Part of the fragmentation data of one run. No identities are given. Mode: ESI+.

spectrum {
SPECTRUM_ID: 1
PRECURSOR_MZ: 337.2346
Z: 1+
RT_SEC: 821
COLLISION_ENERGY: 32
| MZ | RA |
| :--- | :--- |
| 337.239 | 999 |
| 218.868 | 337 |
| 220.884 | 189 |
| 202.873 | 134 |
| 208.883 | 93 |
| 308.900 | 87 |
| 290.964 | 79 |
| 301.217 | 78 |
| 258.863 | 77 |
| 319.228 | 71 |
| 308.972 | 64 |
| 219.871 | 63 |
| 230.869 | 56 |
| 322.911 | 52 |
| 190.872 | 51 |
| 201.863 | 51 |
| 51.940 | 40 |
| 234.900 | 40 |
| 67.935 | 39 |
| 72.936 | 38 |
| 139.073 | 36 |
| 242.903 | 35 |
| 248.877 | 35 |
| 262.891 | 30 |
| 84.938 | 30 |
| 149.173 | 27 |
}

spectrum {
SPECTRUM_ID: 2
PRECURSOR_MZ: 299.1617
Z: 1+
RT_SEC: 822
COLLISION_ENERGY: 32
| MZ | RA |
| :--- | :--- |
| 215.143 | 999 |
| 281.190 | 786 |
| 159.081 | 743 |
| 285.030 | 558 |
| 255.863 | 504 |
| 145.102 | 465 |
| 253.848 | 391 |
| 203.145 | 385 |
| 95.086 | 372 |
| 271.861 | 368 |
| 270.816 | 348 |
| 211.111 | 343 |
| 84.960 | 325 |
| 263.181 | 313 |
| 283.039 | 295 |
| 133.066 | 288 |
| 147.081 | 286 |
| 145.064 | 280 |
| 117.069 | 257 |
}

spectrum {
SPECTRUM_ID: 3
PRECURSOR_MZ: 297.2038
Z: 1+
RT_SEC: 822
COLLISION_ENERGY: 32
| MZ | RA |
| :--- | :--- |
| 283.030 | 999 |
| 265.178 | 702 |
| 281.051 | 601 |
| 253.867 | 472 |
| 265.020 | 358 |
| 279.186 | 325 |
| 268.822 | 241 |
| 267.000 | 222 |
| 73.047 | 164 |
| 285.050 | 152 |
| 84.960 | 148 |
| 225.042 | 124 |
| 283.156 | 113 |
| 95.085 | 104 |
| 208.884 | 96 |
| 81.071 | 93 |
| 283.917 | 85 |
| 190.873 | 80 |
| 71.086 | 76 |
| 261.161 | 76 |
| 99.082 | 73 |
| 163.005 | 72 |
| 57.935 | 72 |
| 91.057 | 70 |
| 115.130 | 70 |
| 252.853 | 65 |
}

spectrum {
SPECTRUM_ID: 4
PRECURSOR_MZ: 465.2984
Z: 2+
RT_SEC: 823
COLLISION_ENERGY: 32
| MZ | RA |
| :--- | :--- |
| 465.301 | 999 |
| 456.295 | 222 |
| 456.790 | 90 |
| 447.284 | 85 |
| 302.788 | 48 |
| 442.805 | 47 |
| 81.070 | 45 |
| 107.049 | 40 |
| 248.167 | 39 |
| 442.285 | 39 |
| 455.793 | 37 |
| 129.654 | 36 |
| 102.094 | 33 |
| 66.212 | 33 |
| 80.948 | 32 |
}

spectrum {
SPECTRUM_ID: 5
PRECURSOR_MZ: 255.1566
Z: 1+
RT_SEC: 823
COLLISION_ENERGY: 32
| MZ | RA |
| :--- | :--- |
| 84.960 | 999 |
| 222.994 | 613 |
| 213.010 | 523 |
| 241.006 | 441 |
| 208.979 | 409 |
| 195.000 | 314 |
| 226.983 | 258 |
| 164.988 | 223 |
| 139.074 | 152 |
| 146.979 | 148 |
| 240.941 | 146 |
| 190.970 | 143 |
| 183.001 | 131 |
| 196.957 | 131 |
| 231.020 | 126 |
| 168.926 | 105 |
| 176.991 | 103 |
| 196.919 | 89 |
| 186.938 | 80 |
| 227.031 | 74 |
| 225.044 | 70 |
| 102.970 | 65 |
| 203.939 | 64 |
| 80.948 | 62 |
| 198.930 | 58 |
| 166.946 | 55 |
| 150.975 | 53 |
| 209.013 | 52 |
}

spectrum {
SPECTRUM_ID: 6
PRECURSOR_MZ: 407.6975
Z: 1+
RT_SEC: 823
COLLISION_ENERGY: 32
| MZ | RA |
| :--- | :--- |
| 398.699 | 999 |
| 393.185 | 863 |
| 375.191 | 831 |
| 75.957 | 647 |
}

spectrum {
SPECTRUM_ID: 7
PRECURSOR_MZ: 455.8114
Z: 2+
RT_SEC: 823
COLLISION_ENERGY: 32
| MZ | RA |
| :--- | :--- |
| 447.300 | 999 |
| 446.800 | 831 |
| 424.288 | 699 |
| 84.081 | 693 |
| 438.289 | 545 |
| 203.880 | 537 |
| 441.913 | 516 |
| 433.295 | 482 |
| 446.286 | 476 |
| 411.859 | 454 |
| 415.285 | 401 |
| 406.286 | 339 |
| 448.295 | 288 |
| 81.070 | 273 |
| 348.219 | 254 |
| 423.896 | 236 |
| 423.261 | 219 |
| 69.069 | 212 |
| 202.873 | 201 |
| 302.796 | 196 |
| 676.421 | 194 |
| 122.808 | 181 |
| 125.640 | 181 |
| 171.310 | 175 |
| 75.704 | 171 |
}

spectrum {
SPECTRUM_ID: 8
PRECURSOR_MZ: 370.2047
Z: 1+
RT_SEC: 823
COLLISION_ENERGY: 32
| MZ | RA |
| :--- | :--- |
| 310.184 | 999 |
| 132.012 | 913 |
| 324.198 | 674 |
| 109.101 | 636 |
| 352.205 | 575 |
| 322.949 | 510 |
| 95.085 | 472 |
| 189.164 | 455 |
| 67.054 | 440 |
| 116.072 | 394 |
| 137.875 | 384 |
}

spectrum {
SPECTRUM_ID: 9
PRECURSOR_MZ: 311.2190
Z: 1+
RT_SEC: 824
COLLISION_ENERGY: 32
| MZ | RA |
| :--- | :--- |
| 311.221 | 999 |
| 294.053 | 29 |
| 84.960 | 22 |
| 80.948 | 21 |
| 296.913 | 17 |
| 218.867 | 12 |
| 225.038 | 12 |
| 82.945 | 10 |
| 96.938 | 9 |
| 252.889 | 8 |
}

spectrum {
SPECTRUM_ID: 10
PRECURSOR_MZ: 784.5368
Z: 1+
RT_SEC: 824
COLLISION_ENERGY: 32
| MZ | RA |
| :--- | :--- |
| 784.531 | 999 |
| 450.322 | 919 |
| 448.307 | 428 |
| 350.232 | 232 |
| 766.518 | 219 |
| 304.229 | 113 |
| 299.203 | 96 |
| 234.148 | 92 |
| 432.311 | 72 |
| 348.218 | 71 |
| 430.295 | 68 |
| 248.167 | 64 |
| 288.199 | 58 |
| 236.163 | 51 |
| 120.081 | 47 |
| 81.070 | 45 |
| 334.205 | 43 |
| 404.314 | 42 |
| 208.136 | 41 |
| 336.210 | 38 |
| 431.294 | 37 |
| 215.142 | 34 |
}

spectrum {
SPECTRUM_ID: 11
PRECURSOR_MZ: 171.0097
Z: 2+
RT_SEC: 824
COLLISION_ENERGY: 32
| MZ | RA |
| :--- | :--- |
| 157.018 | 999 |
| 110.957 | 820 |
| 108.941 | 644 |
| 74.931 | 237 |
| 89.071 | 229 |
| 95.934 | 212 |
| 106.957 | 166 |
| 156.963 | 146 |
| 72.045 | 117 |
| 78.931 | 98 |
| 124.970 | 96 |
| 96.941 | 77 |
| 158.017 | 75 |
| 126.952 | 75 |
| 128.986 | 74 |
| 138.952 | 72 |
| 124.937 | 67 |
| 92.946 | 64 |
| 136.936 | 60 |
| 79.938 | 58 |
| 139.007 | 54 |
| 62.936 | 51 |
| 155.002 | 51 |
| 114.971 | 49 |
| 143.002 | 45 |
| 78.950 | 44 |
| 97.949 | 43 |
| 142.946 | 43 |
}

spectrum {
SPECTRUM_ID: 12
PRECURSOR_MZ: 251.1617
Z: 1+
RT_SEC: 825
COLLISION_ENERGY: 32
| MZ | RA |
| :--- | :--- |
| 98.985 | 999 |
| 173.011 | 819 |
| 251.158 | 620 |
| 161.010 | 507 |
| 206.982 | 355 |
| 219.017 | 331 |
| 99.081 | 236 |
| 149.024 | 235 |
| 219.056 | 233 |
| 143.001 | 230 |
| 188.969 | 190 |
| 236.990 | 185 |
| 116.985 | 172 |
| 191.024 | 161 |
| 158.995 | 155 |
| 80.948 | 145 |
| 84.960 | 138 |
| 81.071 | 110 |
| 191.060 | 103 |
| 139.074 | 102 |
| 77.945 | 90 |
| 189.007 | 87 |
| 145.019 | 84 |
}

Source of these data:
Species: Homo sapiens
MS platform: Thermo Q Exactive HF-X Orbitrap
Study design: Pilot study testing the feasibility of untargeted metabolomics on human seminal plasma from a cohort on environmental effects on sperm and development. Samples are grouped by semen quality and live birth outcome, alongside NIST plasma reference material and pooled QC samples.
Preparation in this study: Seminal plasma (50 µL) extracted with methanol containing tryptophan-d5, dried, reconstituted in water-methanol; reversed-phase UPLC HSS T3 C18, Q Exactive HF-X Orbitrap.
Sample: clinical group: low semen quality; material: seminal plasma; birth outcome: Live birth
Project: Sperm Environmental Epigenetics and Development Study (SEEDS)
